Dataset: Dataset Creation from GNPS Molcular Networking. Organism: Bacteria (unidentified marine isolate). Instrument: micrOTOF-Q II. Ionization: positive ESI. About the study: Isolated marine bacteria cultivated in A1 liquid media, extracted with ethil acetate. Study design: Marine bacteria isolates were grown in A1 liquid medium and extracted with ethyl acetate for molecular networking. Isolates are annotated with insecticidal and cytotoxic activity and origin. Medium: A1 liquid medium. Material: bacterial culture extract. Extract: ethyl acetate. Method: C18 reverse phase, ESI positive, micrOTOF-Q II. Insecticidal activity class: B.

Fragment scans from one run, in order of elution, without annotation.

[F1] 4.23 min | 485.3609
102.094; 10.7
106.057; 7.4
114.086; 8.5
119.051; 7.4
261.008; 6.4
277.120; 17.9
279.138; 7.4
325.133; 7.7
351.003; 9.1
485.366; 100.0

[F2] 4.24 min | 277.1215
91.050; 59.7
92.058; 15.4
98.055; 16.2
107.049; 96.3
112.082; 16.8
119.045; 42.8
121.032; 22.4
148.045; 14.3
259.120; 13.4
277.124; 100.0

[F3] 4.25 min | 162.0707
92.913; 5.8
93.035; 15.8
94.049; 18.2
107.049; 21.2
117.069; 15.8
119.057; 15.4
120.054; 100.0
149.067; 14.0

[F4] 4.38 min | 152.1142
90.992; 11.5
91.050; 100.0
92.054; 33.3
107.044; 22.4
117.065; 29.7

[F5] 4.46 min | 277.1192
91.050; 25.6
107.050; 100.0
108.051; 9.3
113.029; 3.7
114.064; 5.4
119.039; 5.6
120.054; 6.2
129.067; 3.7
259.099; 3.6
277.121; 60.4

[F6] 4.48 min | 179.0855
92.046; 11.9
94.059; 100.0
102.085; 15.9
103.065; 12.8
104.043; 13.1
105.041; 12.2
109.054; 20.5
120.041; 44.3
121.059; 20.2
136.082; 14.5

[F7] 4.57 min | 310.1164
96.078; 6.0
105.060; 10.3
120.045; 8.0
136.061; 100.0
138.069; 6.3
266.076; 5.8
271.253; 6.1
274.156; 12.7
308.105; 6.0
310.116; 33.1

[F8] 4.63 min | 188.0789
94.063; 17.9
97.007; 100.0
98.010; 18.5
99.021; 72.7
106.062; 79.0
107.069; 31.2
138.037; 19.8
139.045; 53.2
140.054; 37.1
170.063; 76.0

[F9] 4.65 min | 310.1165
109.067; 9.3
115.034; 12.0
119.034; 20.8
136.062; 100.0
137.095; 7.7
175.053; 7.7
274.136; 7.7
282.128; 7.9
294.162; 8.3
308.161; 12.2

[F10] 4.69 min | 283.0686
97.031; 36.6
98.066; 47.3
103.057; 38.9
110.073; 57.3
120.071; 55.7
122.071; 100.0
123.084; 52.7
265.046; 92.4
273.039; 43.5
281.127; 44.3

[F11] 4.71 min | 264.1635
91.051; 100.0
93.057; 32.2
94.061; 26.7
98.065; 28.1
105.067; 71.2
107.101; 27.4
121.075; 29.5
122.078; 36.3
126.091; 30.1
262.128; 26.7

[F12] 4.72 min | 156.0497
110.095; 43.9
112.025; 100.0
114.048; 20.9
124.997; 8.8

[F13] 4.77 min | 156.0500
98.003; 19.5
110.128; 22.4
112.019; 100.0
113.030; 74.2
114.037; 21.9
137.989; 8.3

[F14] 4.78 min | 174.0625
99.011; 15.0
112.021; 100.0
113.029; 57.1
114.035; 41.3
156.048; 5.6

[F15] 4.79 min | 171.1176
98.092; 47.1
99.011; 11.3
99.094; 12.9
112.025; 100.0
113.025; 11.6
114.042; 13.2
117.067; 5.5
126.086; 10.0
133.965; 5.8
156.041; 14.0

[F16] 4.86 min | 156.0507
99.012; 12.0
103.074; 17.0
111.964; 5.9
112.023; 100.0
113.027; 67.3
114.034; 34.0
115.074; 9.3

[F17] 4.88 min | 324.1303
104.020; 9.7
106.065; 9.5
110.067; 28.0
111.043; 56.7
116.043; 10.1
157.053; 10.1
261.113; 9.5
295.124; 9.3
306.095; 14.9
324.134; 100.0

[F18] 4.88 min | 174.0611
99.012; 17.8
112.021; 100.0
113.028; 91.4
114.035; 41.4
115.036; 3.4
130.065; 3.8

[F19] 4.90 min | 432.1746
123.079; 60.5
292.084; 5.4
300.067; 3.9
302.107; 75.8
303.109; 13.7
304.110; 6.7
313.099; 3.8
414.159; 17.3
415.161; 8.1
432.173; 100.0

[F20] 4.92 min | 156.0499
94.034; 18.3
99.090; 14.3
103.084; 7.6
112.023; 100.0
113.026; 40.6
114.032; 16.3
127.064; 18.3

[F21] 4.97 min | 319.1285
124.030; 21.7
129.064; 20.1
265.095; 41.0
266.090; 34.4
282.084; 33.2
283.089; 24.6
299.095; 27.5
300.103; 38.5
301.121; 78.7
319.132; 100.0

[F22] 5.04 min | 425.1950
113.099; 9.9
118.034; 18.3
130.035; 10.3
278.092; 23.8
295.130; 100.0
296.117; 12.7
305.113; 15.8
324.950; 10.3
407.178; 20.5
425.191; 50.7

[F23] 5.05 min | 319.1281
91.053; 33.9
108.084; 30.6
120.066; 26.8
125.104; 25.1
265.092; 26.2
289.080; 25.1
299.059; 30.1
300.096; 72.2
301.124; 100.0
302.130; 28.4

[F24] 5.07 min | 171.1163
97.061; 100.0
98.093; 83.3
99.097; 34.9
100.071; 19.5
113.052; 24.2
114.088; 31.6
123.050; 17.7
126.096; 20.5

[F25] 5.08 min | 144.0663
112.019; 100.0
114.067; 42.7
115.018; 23.2
117.051; 32.9
118.070; 36.6
126.042; 50.0

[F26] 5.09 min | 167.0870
106.096; 35.4
107.055; 100.0
108.049; 39.4
112.045; 31.5
122.061; 48.8
123.049; 45.7
125.063; 30.7

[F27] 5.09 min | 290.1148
91.049; 19.4
118.062; 31.0
129.955; 12.3
130.063; 13.8
131.072; 11.1
146.060; 100.0
147.067; 43.7
255.074; 15.2
272.103; 18.9
273.124; 13.5

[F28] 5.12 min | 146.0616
91.069; 34.3
104.047; 100.0
105.064; 61.6
113.030; 94.9
117.058; 55.5
118.065; 59.6
128.047; 48.5

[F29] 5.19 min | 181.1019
91.053; 18.8
94.036; 9.4
102.090; 100.0
103.063; 12.8
104.083; 8.0
107.054; 5.1
109.046; 5.9
113.066; 6.5
121.064; 47.8
122.070; 9.7

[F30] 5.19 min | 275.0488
103.049; 7.1
104.030; 6.6
105.038; 9.7
108.045; 7.5
115.037; 7.5
122.095; 7.0
129.104; 6.3
258.185; 5.9
259.138; 6.7
275.048; 100.0

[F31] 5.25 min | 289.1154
108.077; 20.4
110.049; 20.4
130.062; 31.0
140.052; 30.2
146.058; 100.0
155.052; 20.8
271.128; 21.2
272.102; 64.7
274.113; 26.3
287.178; 20.8

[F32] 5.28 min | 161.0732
92.048; 57.9
93.060; 9.2
102.089; 100.0
106.063; 15.5
116.044; 32.3
117.066; 19.8
118.064; 87.9
119.060; 15.9
120.044; 99.5
144.065; 11.6

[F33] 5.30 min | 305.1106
122.066; 59.3
123.082; 79.1
124.078; 70.3
134.060; 54.9
136.073; 57.1
259.275; 57.1
260.157; 52.7
272.103; 51.6
287.127; 100.0
303.140; 82.4

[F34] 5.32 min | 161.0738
89.037; 6.7
92.045; 31.8
94.059; 4.9
102.066; 5.4
103.090; 6.4
116.052; 8.9
118.066; 15.9
120.044; 100.0
130.042; 4.5
157.088; 4.6

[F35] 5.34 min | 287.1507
95.055; 1.8
103.067; 2.6
120.047; 2.4
122.071; 4.7
149.067; 1.7
182.098; 1.5
269.087; 1.5
271.103; 1.9
285.164; 1.5
287.148; 100.0

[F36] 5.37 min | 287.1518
103.059; 2.0
122.072; 8.9
123.076; 5.5
133.065; 1.6
137.078; 2.1
138.127; 2.0
139.094; 3.1
206.095; 1.8
271.109; 6.2
287.148; 100.0

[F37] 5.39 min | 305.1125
97.007; 4.2
105.067; 4.3
111.024; 7.7
123.080; 7.2
261.138; 3.9
277.111; 31.0
278.115; 25.1
287.140; 3.9
289.119; 5.0
305.109; 100.0

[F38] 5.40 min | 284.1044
93.067; 46.2
94.036; 75.4
108.093; 61.6
119.021; 49.2
123.117; 76.9
127.030; 78.5
148.070; 53.8
267.084; 100.0
268.087; 69.2
282.083; 92.3

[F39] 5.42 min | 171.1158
95.056; 21.4
97.066; 15.4
98.093; 100.0
100.070; 28.1
112.019; 13.9
114.094; 96.8
115.094; 28.4
126.090; 31.0
128.073; 91.6
129.066; 30.2

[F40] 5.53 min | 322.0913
98.040; 63.6
107.049; 53.4
111.039; 48.9
113.065; 48.9
114.025; 85.2
115.038; 48.9
121.065; 100.0
301.339; 52.3
305.116; 97.7
320.068; 57.9

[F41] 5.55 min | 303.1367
98.063; 6.6
107.049; 8.9
115.056; 12.5
122.062; 6.1
130.063; 6.2
132.051; 6.0
261.122; 19.9
285.121; 100.0
286.124; 31.0
301.131; 7.3

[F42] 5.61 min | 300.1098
107.052; 29.8
118.064; 23.0
120.048; 100.0
133.088; 22.3
261.128; 66.4
281.121; 18.1
283.161; 35.0
284.086; 18.1
284.168; 22.3
285.110; 42.7

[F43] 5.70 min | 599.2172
120.044; 100.0
121.055; 7.9
138.057; 19.6
276.095; 5.7
300.100; 20.3
301.098; 4.5
302.105; 4.5
312.150; 4.3
337.108; 6.8
341.105; 4.6

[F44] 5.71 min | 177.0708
92.048; 47.1
100.071; 100.0
102.034; 64.4
103.047; 55.8
106.986; 16.3
108.085; 48.1
130.008; 18.3
130.059; 47.1
159.060; 39.4

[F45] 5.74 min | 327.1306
100.074; 85.3
107.055; 100.0
114.047; 60.0
119.047; 77.3
136.077; 47.3
264.119; 44.7
297.149; 85.3
299.136; 59.3
309.134; 52.0
311.138; 70.0

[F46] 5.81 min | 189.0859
91.044; 32.3
99.040; 19.4
113.954; 23.7
115.030; 22.6
127.032; 54.8
128.048; 76.9
129.064; 39.3
131.089; 31.2
145.090; 23.7
146.055; 100.0

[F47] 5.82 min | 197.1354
98.053; 30.8
100.073; 100.0
101.078; 15.6
109.086; 18.6
112.107; 13.4
124.111; 76.6
137.065; 23.0
141.137; 26.1
154.074; 24.6
169.131; 26.4

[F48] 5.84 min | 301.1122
97.023; 9.7
101.058; 5.8
111.042; 13.1
113.036; 23.1
115.051; 14.9
130.064; 37.1
261.128; 5.0
283.106; 3.6
284.099; 26.5
285.122; 100.0

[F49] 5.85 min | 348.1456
91.049; 20.1
111.035; 21.9
115.056; 31.9
117.067; 24.7
141.068; 21.5
186.096; 100.0
275.177; 20.5
286.118; 72.2
296.069; 21.9
314.075; 20.5

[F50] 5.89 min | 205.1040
91.051; 20.1
102.044; 6.6
103.052; 85.6
104.053; 8.7
105.068; 6.4
114.042; 14.8
117.055; 6.2
120.079; 100.0
121.085; 8.9
132.082; 10.2

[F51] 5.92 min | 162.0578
92.047; 21.5
116.049; 3.6
120.043; 100.0
121.047; 15.0
144.043; 5.7
162.061; 11.4

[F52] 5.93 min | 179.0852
92.046; 7.8
120.044; 100.0
121.046; 13.2
144.047; 5.5
162.056; 26.5
163.058; 3.8

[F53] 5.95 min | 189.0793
89.036; 70.5
90.034; 43.8
102.039; 55.2
113.959; 41.9
116.049; 100.0
118.969; 41.9
126.033; 36.2
129.046; 41.9
131.061; 40.0
158.011; 39.0

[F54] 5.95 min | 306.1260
122.061; 9.2
130.175; 10.3
268.082; 7.8
273.100; 7.0
286.114; 12.6
287.110; 14.4
287.196; 15.7
288.111; 100.0
289.111; 30.8
306.124; 53.0

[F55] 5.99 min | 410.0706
120.072; 12.4
274.028; 9.9
275.010; 10.5
278.094; 11.4
368.069; 10.5
390.161; 17.0
391.144; 14.0
392.067; 13.3
408.147; 36.8
410.069; 100.0

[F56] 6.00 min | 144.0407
99.016; 5.6
104.017; 17.4
113.023; 100.0
127.029; 26.1

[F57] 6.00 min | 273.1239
98.054; 14.0
110.077; 6.5
112.109; 7.0
115.054; 34.3
124.108; 18.2
130.063; 9.8
255.118; 78.4
256.106; 22.8
271.149; 100.0
273.126; 97.2

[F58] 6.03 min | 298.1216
101.067; 6.0
102.088; 8.4
130.071; 6.0
132.044; 10.3
253.089; 6.2
255.125; 10.0
274.035; 7.0
281.097; 17.0
282.119; 8.2
298.119; 100.0

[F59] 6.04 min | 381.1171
98.057; 15.3
120.041; 100.0
162.049; 19.7
201.062; 26.3
283.169; 16.3
291.030; 16.6
339.115; 15.8
363.111; 16.3
379.097; 33.9
381.122; 52.6

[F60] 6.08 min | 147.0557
102.023; 100.0
127.538; 27.3
130.046; 100.0
130.381; 33.3
132.373; 30.3

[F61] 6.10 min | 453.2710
113.069; 29.6
114.124; 27.9
120.045; 100.0
162.058; 26.2
227.147; 37.5
265.140; 22.3
274.139; 38.2
275.123; 23.3
278.088; 23.6
437.165; 21.6

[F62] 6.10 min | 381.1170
118.062; 6.2
120.039; 20.5
122.949; 4.9
267.117; 11.7
274.997; 6.4
299.093; 9.0
363.090; 5.9
363.203; 6.9
365.118; 8.7
379.099; 100.0

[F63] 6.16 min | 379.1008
98.059; 3.9
103.046; 3.6
106.066; 2.9
120.048; 10.7
121.061; 16.6
122.063; 4.8
267.129; 4.9
299.098; 4.0
363.116; 2.9
379.100; 100.0

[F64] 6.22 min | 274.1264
103.054; 32.4
104.049; 12.8
115.050; 21.4
128.064; 9.4
130.063; 100.0
131.062; 21.0
136.061; 11.4
248.091; 8.0
255.116; 9.1
256.136; 9.4

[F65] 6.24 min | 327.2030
120.051; 8.5
121.059; 10.1
137.040; 7.7
147.057; 100.0
148.075; 7.0
266.163; 7.0
285.131; 8.1
297.073; 8.2
310.124; 8.7
325.163; 8.4

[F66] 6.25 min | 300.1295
91.055; 10.3
103.052; 31.0
120.044; 13.4
121.066; 31.0
255.121; 52.4
256.116; 9.6
283.110; 100.0
284.117; 9.1
298.127; 26.5
300.134; 42.6

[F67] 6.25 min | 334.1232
105.040; 12.8
113.036; 14.5
122.058; 11.3
130.064; 26.1
142.064; 8.0
270.123; 100.0
314.108; 10.0
315.113; 8.3
332.109; 8.6
334.126; 15.5

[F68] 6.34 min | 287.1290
116.042; 23.8
117.067; 8.5
121.097; 11.1
130.070; 11.7
143.075; 11.4
162.050; 13.1
269.126; 100.0
270.128; 24.4
285.060; 15.9
287.128; 47.9

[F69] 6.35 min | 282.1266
91.051; 15.0
97.025; 33.1
103.046; 9.4
114.037; 8.7
115.054; 18.3
121.037; 9.8
154.066; 20.8
247.075; 12.1
265.099; 100.0
266.101; 28.4

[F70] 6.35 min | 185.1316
86.096; 9.4
103.050; 8.5
112.109; 100.0
113.050; 13.7
114.092; 8.5
115.061; 12.6
122.084; 8.3
126.033; 11.5
128.051; 10.4
142.051; 38.9

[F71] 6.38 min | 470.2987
96.040; 6.6
97.024; 3.1
114.080; 10.8
124.109; 4.7
130.064; 100.0
131.072; 3.9
153.137; 5.6
227.143; 10.3
228.148; 3.0

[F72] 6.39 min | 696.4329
153.139; 6.7
181.136; 7.5
227.148; 10.7
453.271; 100.0
454.273; 33.7
455.273; 4.6

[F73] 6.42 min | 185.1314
97.096; 16.8
102.080; 17.9
104.046; 12.3
105.051; 20.5
112.109; 100.0
113.035; 10.8
114.091; 35.8
115.087; 35.1
123.048; 13.1
140.099; 11.9

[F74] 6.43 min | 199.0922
103.050; 23.1
126.047; 30.4
127.055; 100.0
128.049; 51.4
129.050; 20.9
130.057; 19.1
153.059; 29.9
154.068; 67.6
155.064; 65.1
181.074; 45.9

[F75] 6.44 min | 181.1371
91.051; 29.2
94.061; 96.7
95.064; 19.7
102.087; 15.2
103.055; 58.1
110.058; 21.1
117.069; 12.6
118.081; 13.0
121.064; 100.0
162.066; 12.1

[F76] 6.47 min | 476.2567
120.072; 17.8
130.040; 16.5
249.123; 100.0
250.119; 18.7
251.099; 14.4
251.178; 14.2
253.097; 16.5
267.050; 15.3
290.153; 28.2
400.138; 18.1

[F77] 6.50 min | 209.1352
98.056; 100.0
104.045; 26.0
116.053; 48.7
117.058; 18.8
135.048; 29.2
148.116; 20.8
155.069; 22.1
160.076; 19.5
164.065; 20.8
209.134; 19.5

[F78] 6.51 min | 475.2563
91.047; 60.0
114.040; 29.4
115.071; 24.3
120.076; 100.0
121.062; 92.3
227.127; 24.7
249.115; 87.3
290.146; 57.9
320.134; 24.3
406.823; 30.6

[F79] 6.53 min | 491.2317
114.069; 100.0
263.103; 90.4
264.128; 66.9
265.126; 70.5
266.087; 59.1
300.147; 49.6
301.085; 46.1
340.184; 41.7
458.082; 41.7
473.148; 41.7

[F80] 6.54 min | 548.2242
124.067; 6.5
287.104; 36.8
303.111; 5.6
319.115; 8.2
319.997; 4.6
322.092; 100.0
323.115; 13.7
325.093; 9.0
342.066; 6.5
444.110; 6.0

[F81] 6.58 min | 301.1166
104.049; 6.3
105.038; 3.6
117.053; 4.4
120.048; 16.4
169.074; 5.6
264.082; 5.6
265.088; 5.3
283.110; 100.0
284.112; 27.4
301.115; 5.9

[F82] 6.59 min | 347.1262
95.051; 100.0
120.099; 62.0
131.062; 60.8
133.067; 60.8
136.060; 58.2
283.117; 84.9
314.134; 68.4
328.168; 83.6
329.136; 70.9
330.120; 78.5

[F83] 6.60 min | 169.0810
89.035; 5.3
114.046; 5.1
115.053; 100.0
116.052; 10.8
140.046; 4.8
169.078; 11.7

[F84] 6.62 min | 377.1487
99.045; 4.3
115.050; 4.2
261.075; 5.2
298.109; 7.2
325.116; 6.2
340.103; 6.3
359.133; 7.9
360.117; 4.4
375.164; 6.1
377.145; 100.0

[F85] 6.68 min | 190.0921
103.050; 33.1
104.050; 15.0
106.037; 21.5
108.103; 17.3
117.040; 14.2
120.080; 14.6
130.061; 100.0
144.114; 20.0
154.057; 16.5
172.071; 17.3

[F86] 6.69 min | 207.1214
103.053; 34.4
104.049; 11.0
117.057; 5.9
128.048; 14.7
129.048; 8.5
130.065; 100.0
131.070; 30.1
144.080; 7.0
146.092; 11.8
172.076; 9.1

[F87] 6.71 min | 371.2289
97.026; 60.2
107.050; 61.4
111.042; 50.6
119.057; 53.0
253.151; 71.1
330.060; 55.4
337.073; 50.6
353.113; 56.6
354.154; 60.2
369.130; 100.0

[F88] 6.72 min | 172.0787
91.046; 41.0
99.014; 66.0
103.053; 100.0
112.015; 49.0
113.027; 80.0
114.033; 19.0
115.046; 42.0
116.057; 51.0
117.067; 30.0

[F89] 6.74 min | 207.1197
103.052; 37.1
104.048; 11.0
115.057; 6.1
117.055; 6.1
128.048; 10.2
129.051; 8.5
130.064; 100.0
131.071; 27.7
146.090; 11.6
172.077; 15.6

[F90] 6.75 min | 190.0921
90.040; 18.2
102.046; 21.4
103.058; 39.6
106.065; 12.9
118.064; 25.1
127.045; 11.1
128.045; 24.8
130.064; 100.0
131.067; 31.7
162.085; 12.7

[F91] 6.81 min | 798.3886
120.080; 9.7
261.124; 100.0
262.126; 35.1
263.126; 3.5
521.238; 39.8
522.241; 26.4
523.243; 5.4

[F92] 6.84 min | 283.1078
107.075; 16.5
115.045; 18.9
118.065; 19.9
130.061; 15.1
144.073; 15.1
265.093; 44.3
266.127; 29.2
267.112; 100.0
281.114; 17.2
283.110; 75.2

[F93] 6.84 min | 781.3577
120.082; 12.3
261.122; 100.0
262.121; 29.3
264.077; 7.0
287.038; 6.4
363.121; 8.1
405.126; 7.6
447.133; 11.4
521.235; 10.3
522.229; 10.2

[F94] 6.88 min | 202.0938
103.055; 9.9
115.053; 100.0
116.055; 25.5
117.058; 32.8
118.061; 8.5
130.063; 61.3
132.076; 11.6
142.063; 11.9
143.074; 28.9
160.074; 10.9

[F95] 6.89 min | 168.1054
89.021; 18.2
91.068; 20.0
95.055; 17.8
107.086; 16.9
109.026; 5.3
111.090; 13.8
114.039; 17.8
115.058; 100.0
120.028; 10.2
134.870; 12.9

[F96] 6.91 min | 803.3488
261.123; 6.0
282.741; 6.3
283.104; 100.0
284.106; 39.2
285.090; 8.1
324.143; 11.0
405.151; 6.4
543.210; 13.6
545.198; 7.5
546.211; 9.4

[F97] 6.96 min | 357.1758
91.056; 8.2
108.060; 7.4
109.061; 7.3
130.063; 7.3
137.067; 11.2
278.164; 6.9
283.092; 7.3
340.087; 8.2
355.081; 8.9
357.177; 100.0

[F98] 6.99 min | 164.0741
94.059; 24.3
95.031; 44.3
96.043; 14.8
104.047; 22.9
112.039; 16.7
120.047; 100.0
121.053; 31.9
136.072; 21.9
147.099; 17.6
164.075; 20.5

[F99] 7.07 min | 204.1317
92.021; 4.4
119.034; 43.6
120.036; 3.3
136.062; 100.0
137.056; 11.3
148.063; 9.0

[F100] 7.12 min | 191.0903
74.020; 9.6
102.042; 32.3
103.021; 100.0
104.023; 29.1
107.049; 20.7
114.060; 29.5
120.053; 32.7
131.050; 19.5
136.076; 11.6
149.074; 14.7

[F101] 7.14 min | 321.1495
102.035; 11.6
103.020; 24.0
114.052; 57.0
120.047; 27.1
132.048; 8.3
149.074; 10.8
191.089; 10.0
303.138; 100.0
304.140; 18.4
305.136; 6.1

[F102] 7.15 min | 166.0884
94.061; 14.8
96.032; 13.2
103.056; 100.0
104.052; 57.4
105.063; 77.7
106.067; 25.5
109.059; 13.9
120.077; 36.8
121.074; 40.6
149.042; 13.5

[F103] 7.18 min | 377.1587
216.086; 4.9
282.118; 2.5
299.081; 4.2
300.115; 1.9
316.111; 3.4
317.125; 2.2
345.128; 60.3
346.134; 6.4
375.127; 2.9
377.156; 100.0

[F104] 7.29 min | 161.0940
92.044; 27.1
102.097; 31.3
115.049; 29.7
120.037; 100.0

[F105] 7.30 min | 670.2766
261.120; 100.0
280.102; 29.7
282.084; 24.9
335.067; 35.8
345.096; 40.2
410.036; 63.8
412.061; 27.5
437.171; 24.9
454.138; 27.5
581.205; 36.7

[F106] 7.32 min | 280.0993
262.090; 100.0
263.092; 21.2
264.085; 12.4

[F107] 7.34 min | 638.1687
261.125; 100.0
298.116; 45.9
317.051; 49.6
333.053; 57.0
341.111; 54.8
343.141; 52.6
345.117; 64.5
347.124; 45.2
361.055; 52.6
378.051; 49.6

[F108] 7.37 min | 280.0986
103.055; 3.5
112.021; 3.6
262.090; 100.0
263.095; 20.9
264.085; 10.7
280.097; 4.3

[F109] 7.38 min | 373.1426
261.124; 2.7
272.091; 1.7
283.108; 2.0
295.109; 3.4
313.118; 27.9
314.116; 3.5
315.128; 1.5
319.158; 1.4
355.147; 2.4
373.140; 100.0

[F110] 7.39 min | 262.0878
91.050; 4.0
93.065; 4.1
97.040; 3.4
103.052; 67.7
104.056; 10.2
105.064; 3.7
114.057; 16.8
120.079; 100.0
121.085; 6.6
126.039; 3.7

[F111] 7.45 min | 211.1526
98.056; 41.4
112.024; 8.6
114.091; 100.0
115.057; 8.3
127.087; 7.8
138.127; 34.3
154.072; 15.5
155.150; 10.4
183.154; 10.8
211.149; 22.0

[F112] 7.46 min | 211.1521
98.055; 39.6
110.069; 9.8
114.090; 100.0
115.084; 8.7
127.083; 11.6
137.071; 17.2
138.127; 45.4
153.068; 11.0
154.076; 12.4
155.151; 17.1

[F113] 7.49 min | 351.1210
105.066; 16.3
114.040; 17.4
136.059; 18.4
273.122; 100.0
285.095; 20.5
329.087; 18.9
333.143; 43.0
335.133; 15.1
349.146; 41.7
351.123; 52.3

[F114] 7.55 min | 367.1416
98.057; 97.5
106.082; 47.1
121.061; 69.4
307.122; 93.4
320.147; 85.1
348.144; 85.1
349.139; 100.0
350.136; 50.4
365.120; 82.6
367.143; 85.9

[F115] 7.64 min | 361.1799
195.928; 12.0
275.128; 17.7
279.115; 12.5
282.115; 11.7
299.111; 13.8
328.099; 12.0
330.193; 17.2
343.165; 20.6
345.129; 17.5
359.105; 100.0

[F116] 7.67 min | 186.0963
91.050; 3.5
102.044; 4.0
103.051; 4.6
104.046; 4.4
115.054; 100.0
116.060; 22.0
117.059; 7.7
128.061; 10.1
143.073; 11.6
186.093; 11.4

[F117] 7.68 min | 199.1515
93.055; 8.5
94.062; 20.9
96.064; 15.3
100.073; 65.7
112.034; 8.1
115.049; 9.7
120.052; 9.5
122.056; 11.3
126.127; 100.0
127.136; 16.9

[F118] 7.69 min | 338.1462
104.046; 23.7
119.040; 59.8
131.084; 25.6
136.059; 100.0
269.119; 29.7
307.136; 33.3
319.119; 30.6
321.111; 23.7
336.113; 39.3
338.147; 46.1
